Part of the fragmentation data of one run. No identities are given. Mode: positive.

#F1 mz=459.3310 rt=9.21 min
strong (>30%): 459.332 406.018 337.119 337.024 334.836 331.048 315.121 314.991 299.044 261.139 201.083 197.081
medium (5-30%): 442.329 378.231 259.972 226.120

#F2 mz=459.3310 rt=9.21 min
strong (>30%): 419.236 401.346 401.141 330.845 328.029 312.145 284.767 275.071 225.879 198.990 125.025 89.063

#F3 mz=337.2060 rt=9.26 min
strong (>30%): 235.132 221.118 207.099
medium (5-30%): 291.204 277.188 263.159 249.182 249.137 235.164 222.173 221.150 221.103 193.122 151.074 149.056 137.056 125.021 93.035

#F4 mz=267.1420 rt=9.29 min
strong (>30%): 98.983
medium (5-30%): 163.091 98.995 95.090 79.054
weak (<5%): 226.254 226.214 225.134 204.096 140.969 139.008 136.063 136.055 135.082 114.984 110.962 93.041 91.054

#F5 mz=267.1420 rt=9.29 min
strong (>30%): 98.991 98.983
medium (5-30%): 227.164 145.057 111.083 101.956 93.077 91.061 83.085 80.977 80.967
weak (<5%): 196.118 184.957 167.888 139.078 110.958 99.989 83.052

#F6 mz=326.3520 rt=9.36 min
strong (>30%): 285.103 186.229 182.887
medium (5-30%): 217.007 215.020 213.153 209.958 204.884 187.233 187.076 186.218 184.209 173.057 129.002 121.098 117.108 93.073 80.061

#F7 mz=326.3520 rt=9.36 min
strong (>30%): 286.281 286.108 285.097 280.171 244.130 238.096 229.110 226.909 217.879 204.895 202.863 186.232 186.221 149.043 105.008
medium (5-30%): 187.029 173.050 141.008

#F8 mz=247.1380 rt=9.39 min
strong (>30%): 124.094 124.085
medium (5-30%): 207.035 207.027 201.235 174.985 165.001 159.087 148.089 141.946 135.124 125.098 124.987 121.099 83.086 79.048

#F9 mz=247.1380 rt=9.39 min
strong (>30%): 124.086
medium (5-30%): 207.035 201.043 196.070 177.035 165.114 149.022 148.088 144.092 135.093 127.027 125.089 107.085 73.065
weak (<5%): 166.119 159.014 133.991 106.984

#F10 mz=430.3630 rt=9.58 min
strong (>30%): 311.295
medium (5-30%): 312.311 312.294
weak (<5%): 350.130 348.073 343.233 331.203 307.825 303.845 268.912 237.082 228.141 157.118 155.084 98.984 69.065

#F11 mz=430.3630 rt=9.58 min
strong (>30%): 311.294
medium (5-30%): 312.313 312.296
weak (<5%): 332.863 172.069 169.087 166.129 109.099 107.968 96.924

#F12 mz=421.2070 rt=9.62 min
strong (>30%): 321.151 146.985
medium (5-30%): 404.266 387.229 377.206 375.307 335.201 334.146 322.155 301.176 222.054 221.051 211.029 203.051 184.892 180.899 180.100 165.021

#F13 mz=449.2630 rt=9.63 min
strong (>30%): 432.278 409.109 350.050 327.849 321.209 317.209 316.853 289.802 261.176 227.976 224.082 220.968 210.079 205.952 183.030 156.048 136.927 128.049

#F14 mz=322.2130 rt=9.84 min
strong (>30%): 281.054
medium (5-30%): 282.054 266.020 265.024 249.991 248.999 248.989 221.181
weak (<5%): 282.068 248.971 224.034 221.078 205.121 195.067 191.108 137.137 79.053 73.048

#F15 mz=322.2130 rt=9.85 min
strong (>30%): 282.052 281.057 265.023
medium (5-30%): 305.152 283.063 282.223 282.066 281.193 281.046 272.812 266.026 249.112 249.008 187.154 176.023 139.007 123.017 105.073

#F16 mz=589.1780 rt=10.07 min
strong (>30%): 549.463 490.191 466.960 378.951
medium (5-30%): 507.102 503.242 475.887 433.336 417.981 343.186 323.249 317.208 265.115 249.033 176.032

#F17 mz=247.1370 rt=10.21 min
strong (>30%): 124.088
medium (5-30%): 178.131 148.082 125.993 111.090 107.067 107.062 88.080 77.041
weak (<5%): 219.114 206.150 173.052 126.983 125.097 125.091 119.089 105.071 80.060

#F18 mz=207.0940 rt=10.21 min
strong (>30%): 84.961
medium (5-30%): 148.091 124.966 124.089 98.960 83.061
weak (<5%): 149.073 97.952

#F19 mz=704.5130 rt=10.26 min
strong (>30%): 564.510 563.535 563.514 563.497
medium (5-30%): 649.865 622.964 607.472 523.394 467.173 302.199
weak (<5%): 565.494 402.942 239.223

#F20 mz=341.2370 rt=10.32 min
strong (>30%): 301.078
medium (5-30%): 301.040 278.112 274.009 257.183 250.883 225.089 221.122 218.142 212.992 197.090 191.109 152.072 151.035 136.052 135.093 127.029 100.973

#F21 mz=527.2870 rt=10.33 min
strong (>30%): 436.967 398.222 269.171 269.154 255.067
medium (5-30%): 482.111 468.293 456.182 425.198 421.116 386.775 371.175 360.778 340.864 275.162 272.897 223.096 121.101

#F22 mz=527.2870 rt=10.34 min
strong (>30%): 487.309 398.224 345.808 324.147 269.150 263.176 224.068 218.092 195.102
medium (5-30%): 500.291 459.288 399.219 305.134 283.088 227.938 185.042 180.113 128.104

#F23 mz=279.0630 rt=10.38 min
strong (>30%): 201.047
medium (5-30%): 202.050
weak (<5%): 173.059 173.048

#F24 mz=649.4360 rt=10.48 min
strong (>30%): 641.594 637.065 614.317 547.138 536.584 523.271 517.704 509.817 479.034 444.766 372.826 302.894 279.251 240.883 184.077 164.102

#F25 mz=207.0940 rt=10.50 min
strong (>30%): 84.960
medium (5-30%): 148.090 124.971 124.965 124.086 107.066 98.960 93.066 83.060
weak (<5%): 166.099 163.037 148.073 124.101 97.955

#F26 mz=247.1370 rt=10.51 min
strong (>30%): 124.094 124.088 124.082
medium (5-30%): 219.178 189.113 164.013 148.087 146.977 135.088 135.081 121.098 119.087 108.066 93.067
weak (<5%): 165.107 125.091 120.953 80.049

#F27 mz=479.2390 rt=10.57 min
strong (>30%): 367.134 318.167 156.055
medium (5-30%): 368.141 367.150 319.175 317.171 317.153 301.162 233.122 229.073 157.059
weak (<5%): 397.081 368.162 343.233 339.806 183.090 183.078

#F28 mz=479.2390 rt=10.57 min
strong (>30%): 318.164 156.053
medium (5-30%): 367.134 319.170 317.164 317.150 205.027 184.093 183.085 157.055 156.062
weak (<5%): 401.269 368.167 368.132 328.300 317.178 257.041 157.064

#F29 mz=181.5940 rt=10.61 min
strong (>30%): 100.957 98.965 98.959
medium (5-30%): 166.990 142.120 136.112 124.112 105.067 99.970 98.972 96.972 57.939
weak (<5%): 168.061 99.963 97.955 59.931 58.957 57.928

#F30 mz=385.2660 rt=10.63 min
strong (>30%): 345.226 345.154 286.871 279.154 259.140 227.064 223.126 160.999 142.024 141.997 82.946

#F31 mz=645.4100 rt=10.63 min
strong (>30%): 645.416
medium (5-30%): 599.178 569.143 531.062 522.432 507.294 426.127 359.225 286.089 238.171 225.889

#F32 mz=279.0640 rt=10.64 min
strong (>30%): 201.048
medium (5-30%): 202.051

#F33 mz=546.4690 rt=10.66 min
strong (>30%): 528.474 511.473 492.473 465.331 452.435 373.132
medium (5-30%): 464.961 427.123 426.989 425.739 422.089 400.214 379.140 283.234 273.216 205.186 191.180

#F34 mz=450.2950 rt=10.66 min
strong (>30%): 360.328
medium (5-30%): 433.206 376.321 369.195 361.338 360.342 332.790 299.130 272.917 266.031 257.078 249.189 196.057 190.052 182.062 177.112 109.106 96.926

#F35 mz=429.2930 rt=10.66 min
strong (>30%): 388.220 365.277 347.127 329.892 319.847 304.814 303.200 286.082 257.269 236.119 221.228 207.878 198.862 184.884 184.150 158.964 107.973 80.948

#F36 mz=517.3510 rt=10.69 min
strong (>30%): 491.122 472.264 454.877 436.166 432.231 416.191 401.063 393.038 390.232 349.797 289.180 264.987 258.817 256.823 249.035 207.134 143.071 64.977

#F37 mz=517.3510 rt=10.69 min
strong (>30%): 500.351 476.236 459.697 436.949 377.189 354.332 345.010 296.294 239.093 239.054 176.961 135.075

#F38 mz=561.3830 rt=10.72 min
strong (>30%): 561.383 544.202 283.219 208.868
medium (5-30%): 506.269 459.156 413.251 401.142 378.167 359.078 357.156 345.060 319.114 294.095 292.190 276.952 266.783 246.860

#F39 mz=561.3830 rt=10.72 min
strong (>30%): 561.389
medium (5-30%): 488.093 452.452 439.813 424.021 379.161 346.172 345.130 343.235 341.768 240.949

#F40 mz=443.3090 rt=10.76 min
strong (>30%): 385.873 384.168 363.042 351.303 341.024 332.054 239.912 225.218 210.185 116.068
medium (5-30%): 364.909

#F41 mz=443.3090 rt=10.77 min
strong (>30%): 402.033 363.147 363.064 361.159 341.025 217.102
medium (5-30%): 403.227 317.165 311.146 218.923 139.007 137.068

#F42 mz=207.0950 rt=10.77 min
strong (>30%): 148.089 84.960
medium (5-30%): 187.234 165.114 124.964 98.967 98.959 83.060
weak (<5%): 189.072 165.120 149.021 124.985 124.082 122.100 97.958 97.954 83.068 66.035

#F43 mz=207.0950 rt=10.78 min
strong (>30%): 84.961
medium (5-30%): 148.086 124.967 124.088 98.966 97.954 83.057
weak (<5%): 193.094 179.059 166.079 165.113 163.134 124.080 107.051 98.958 83.064

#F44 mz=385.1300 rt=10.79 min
strong (>30%): 367.318 367.164 345.233 345.218 292.179 273.154 266.156 256.836 252.113 219.022 203.052 190.864 167.006 162.898 156.995

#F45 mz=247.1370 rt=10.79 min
strong (>30%): 124.095 124.086
medium (5-30%): 201.051 165.931 149.091 148.089 111.076 107.062 95.085 91.056
weak (<5%): 186.115 176.107 141.010 119.974

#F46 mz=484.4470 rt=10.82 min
strong (>30%): 256.275 256.265 255.242
medium (5-30%): 440.140 419.223 404.218 385.801 362.268 359.092 306.091 299.136 274.868 274.282 259.205 256.231 255.224 90.973 89.058

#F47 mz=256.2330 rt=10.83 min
strong (>30%): 144.174 112.081 109.106 102.096 95.088 95.083 88.078
medium (5-30%): 238.228 144.137 135.117 130.127 117.110 116.103 110.067 107.086 81.068 69.069 67.056

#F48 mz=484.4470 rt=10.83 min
strong (>30%): 383.222 367.116 283.270 274.282 256.267 255.240 255.231 228.233
medium (5-30%): 475.457 385.189 364.206 362.154 315.786 264.949 257.267 256.281 230.256 119.049

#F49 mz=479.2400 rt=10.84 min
strong (>30%): 367.139 318.165 156.052
medium (5-30%): 368.150 319.172 319.162 317.158 207.049 205.026 183.092 157.069 157.058 156.061
weak (<5%): 366.133 255.016 188.039 183.083 158.074

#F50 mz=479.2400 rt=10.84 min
strong (>30%): 367.138 318.162 156.055
medium (5-30%): 319.186 319.166 317.175 317.160 205.042 205.031 183.079 157.060
weak (<5%): 367.229 320.177 207.043 206.032 158.067 158.057 157.071

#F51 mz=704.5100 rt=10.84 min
strong (>30%): 563.516 563.499
medium (5-30%): 564.506 501.538
weak (<5%): 645.517 623.940 616.999 614.055 607.396 548.594 533.848 454.306 394.760 320.793 282.286 276.138 97.095 95.088

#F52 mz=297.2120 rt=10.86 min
strong (>30%): 256.264
medium (5-30%): 257.264 256.241 237.245 215.096 194.136 168.983 153.131 133.074 109.099 107.086 102.089 97.102 95.054 88.073 83.089 81.075 69.072

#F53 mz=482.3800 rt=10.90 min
strong (>30%): 283.176 133.086
medium (5-30%): 465.291 443.307 441.312 441.264 330.981 323.096 283.189 206.041 177.119 177.106 100.918 90.066 89.059
weak (<5%): 343.010 221.143 191.065

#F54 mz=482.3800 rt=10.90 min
strong (>30%): 133.086 89.063
medium (5-30%): 443.183 407.198 393.076 385.181 358.803 316.156 288.149 283.174 239.157 177.112 151.099 89.057
weak (<5%): 442.289 392.142 353.222 256.264

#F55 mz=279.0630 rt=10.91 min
strong (>30%): 201.047
medium (5-30%): 202.049
weak (<5%): 173.051

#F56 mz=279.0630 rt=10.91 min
strong (>30%): 201.047
medium (5-30%): 202.049
weak (<5%): 173.052

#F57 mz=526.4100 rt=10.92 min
strong (>30%): 133.088 89.058
medium (5-30%): 328.197 327.209 327.195 221.147 177.119 117.964 89.066
weak (<5%): 469.213 405.125 323.868 320.202 281.258 257.091 239.148 199.844 134.087

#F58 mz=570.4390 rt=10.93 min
strong (>30%): 371.229 133.087 89.060
medium (5-30%): 526.312 418.059 383.260 372.226 371.206 327.207 305.256 298.954 268.967 221.141 177.116 177.109 175.101
weak (<5%): 323.234 239.145

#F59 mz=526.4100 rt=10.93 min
strong (>30%): 327.200 177.114 133.086 89.058
medium (5-30%): 371.793 327.220 283.169 239.145 148.025 134.105
weak (<5%): 439.095 416.915 387.186 305.173 266.086 265.169 220.933 206.161

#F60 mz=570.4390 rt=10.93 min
strong (>30%): 371.224 177.113 133.088
medium (5-30%): 372.222 305.262 283.173 221.136 177.131 89.068 89.059
weak (<5%): 553.387 524.837 489.065 449.183 433.852 431.285 133.114 87.046

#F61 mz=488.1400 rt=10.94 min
strong (>30%): 443.318 415.719 408.894 406.204 369.810 361.110 307.066 303.160 223.101 216.917

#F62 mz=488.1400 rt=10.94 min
strong (>30%): 403.256 386.862 281.145

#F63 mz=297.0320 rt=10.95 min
strong (>30%): 281.056 265.022 248.988
medium (5-30%): 283.057 282.062 282.050 266.023 257.269 256.275 256.264 256.254 250.004 221.251 207.042 192.983 138.027 127.111 83.054

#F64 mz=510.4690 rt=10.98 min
strong (>30%): 256.268
medium (5-30%): 388.977 387.814 382.978 370.176 312.921 310.291 283.182 283.160 278.808 257.270 256.252 229.073 228.227 133.089 133.082 97.065 83.083

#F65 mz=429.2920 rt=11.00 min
strong (>30%): 421.326 411.323 400.212 389.197 389.166 287.131 286.871 281.176 269.083 226.942 210.978 203.056 197.122 161.000 140.071 139.913 87.047 81.068

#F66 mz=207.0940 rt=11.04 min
strong (>30%): 148.089 124.090 84.959
medium (5-30%): 165.116 149.101 148.081 146.098 124.968 124.082 121.031 100.958 98.968 97.955 97.949 84.966 84.045 83.071 83.060

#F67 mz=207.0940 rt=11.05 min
strong (>30%): 124.090 84.967 84.960
medium (5-30%): 166.133 148.088 124.965 98.962 97.955 92.060 84.952 83.065 83.059
weak (<5%): 189.077 151.109 149.070 126.959 121.058 98.968

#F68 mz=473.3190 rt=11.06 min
strong (>30%): 436.725 432.143 383.224 381.195 372.155 342.890 316.165 308.208 308.031 212.885

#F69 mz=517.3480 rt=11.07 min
strong (>30%): 472.463 472.230 458.236 405.131 381.132 374.014 351.105 349.132 344.099 343.216 306.866 249.136 171.118

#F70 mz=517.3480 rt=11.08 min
strong (>30%): 435.214 395.139 346.930 327.825 278.860 277.173 225.016 133.067
medium (5-30%): 474.991 415.309 388.324 378.923 348.932 347.851 319.787 314.835 278.924 195.064

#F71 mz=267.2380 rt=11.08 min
strong (>30%): 98.986 95.089
medium (5-30%): 197.116 194.084 163.077 137.965 126.976 109.104 109.100 107.064 97.105 95.082 83.086 82.983 81.074 81.067 79.055 67.064

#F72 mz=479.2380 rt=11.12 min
strong (>30%): 367.137 318.165 183.096 156.054
medium (5-30%): 432.300 377.097 352.023 319.170 319.153 318.152 317.159 309.168 255.022 221.150 220.140 207.041 183.081 157.064

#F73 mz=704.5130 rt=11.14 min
strong (>30%): 563.504
medium (5-30%): 564.512 564.492 325.283
weak (<5%): 688.470 631.042 565.502 563.563 560.973 518.979 429.991 315.120 272.900

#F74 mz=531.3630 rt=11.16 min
strong (>30%): 491.344 490.100 474.239 408.930 404.287 402.729 393.137 391.774 386.182 361.991 357.160 271.166 243.952 241.079 214.931 160.109 135.045 123.122

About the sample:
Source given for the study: cover crops
Preparation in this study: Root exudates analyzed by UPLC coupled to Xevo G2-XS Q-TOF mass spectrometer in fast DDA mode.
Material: root exudate
Data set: CoverCrop RootExudates LCMS/MS DDA
Tags: cover crops
Accession: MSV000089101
